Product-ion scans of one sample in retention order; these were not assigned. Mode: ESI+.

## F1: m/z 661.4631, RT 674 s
TALL: 659.4607, 309.2768, 227.1975. MEDIUM: 661.4597, 658.5002, 605.4717, 311.2894, 310.2808, 249.1082. SHORT: 489.3139, 403.2340, 377.3289, 377.2274, 345.1996, 339.1866, 195.1155, 195.0940, 183.1156.

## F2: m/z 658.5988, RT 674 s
TALL: 309.2762. MEDIUM: 311.2898, 310.2774, 225.0722. SHORT: 656.5108, 655.5305, 655.4858, 601.4431, 373.2370, 345.1805, 249.1435, 249.1094, 233.0753, 207.0630, 197.0731, 157.0822, 149.0918, 124.0849.

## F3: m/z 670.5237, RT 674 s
TALL: 670.5279, 605.4712. MEDIUM: 401.2305, 387.2491, 383.2129, 343.2209, 325.1931, 323.2558, 307.2603. SHORT: 668.4752, 667.5373, 667.4868, 606.4695, 405.2948, 383.3170, 366.1312, 309.2734, 131.0676.

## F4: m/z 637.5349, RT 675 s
TALL: 637.5330, 635.5189. SHORT: 634.5093, 525.3667, 483.3730, 467.3007, 415.9479, 412.3633, 411.3893, 411.3577, 409.7679, 337.0948, 325.1942, 285.2743, 283.2594, 231.0938, 151.1072, 143.1008.

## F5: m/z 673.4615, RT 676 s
TALL: 283.2603. MEDIUM: 670.5267, 606.4747, 605.4708, 307.2617. SHORT: 671.5270, 669.5196, 607.4808, 405.2931, 391.2458, 387.2519, 387.2182, 383.3164, 323.2564, 309.2771, 308.2661, 284.2674, 123.1119.

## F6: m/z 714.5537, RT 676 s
TALL: 714.5538. MEDIUM: 711.5724, 323.2557. SHORT: 443.3377, 431.2822, 429.2658, 427.2375, 421.3470, 403.2409, 401.2388, 307.2585, 303.1862, 283.2606, 236.0938, 229.2057, 163.0715, 159.1104, 131.0809.

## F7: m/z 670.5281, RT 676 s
TALL: 670.5267, 605.4741. MEDIUM: 599.4594, 405.2944, 387.2447, 385.2314, 325.1942, 323.2523. SHORT: 668.5869, 668.4856, 667.4899, 606.4778, 439.3945, 388.2503, 365.1384, 307.2682, 247.1265, 109.0968.

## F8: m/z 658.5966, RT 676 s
TALL: 309.2758. MEDIUM: 655.4908, 310.2753. SHORT: 655.4224, 403.2398, 347.2171, 345.2350, 311.2815, 249.1114, 226.0778, 225.0756, 207.0631, 199.1298, 177.1126, 161.1347, 149.0566, 133.0789, 99.0768.

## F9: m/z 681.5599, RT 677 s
TALL: 681.5631, 365.1342, 337.1018. MEDIUM: 679.5438, 366.1356. SHORT: 401.2257, 367.1379, 361.2339, 339.1157, 338.1066, 285.2700, 284.2619, 161.1299, 151.1077.

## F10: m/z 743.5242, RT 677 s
TALL: 741.5688, 737.5049, 679.4602, 621.4219, 606.4724, 605.4756, 563.3783, 505.3350, 438.2847, 309.2773, 233.1735, 175.1278, 157.1154. MEDIUM: 743.5309, 564.3730, 447.2912, 186.1230, 117.0870.

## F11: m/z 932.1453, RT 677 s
TALL: 932.1416, 930.1658, 929.6647, 929.1687. MEDIUM: 679.4581, 621.4196, 505.3416, 389.2700, 309.2193, 244.1626, 233.1768, 158.1218, 157.1190. SHORT: 737.5016, 589.4504, 447.2920, 291.2172, 115.0732.

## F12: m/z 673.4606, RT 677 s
TALL: 605.4708, 283.2603. MEDIUM: 671.5225, 670.5244, 307.2615. SHORT: 669.5256, 607.4849, 606.4804, 439.3812, 403.2444, 391.2468, 389.2273, 388.2462, 387.2452, 386.2393, 383.3067, 323.2527, 284.2646.

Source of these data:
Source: Homo sapiens
Instrument: maXis
Study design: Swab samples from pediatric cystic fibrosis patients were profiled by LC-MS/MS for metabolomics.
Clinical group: pediatric cystic fibrosis
Method: maXis LC-MS/MS
Study: Pediatric CF samples
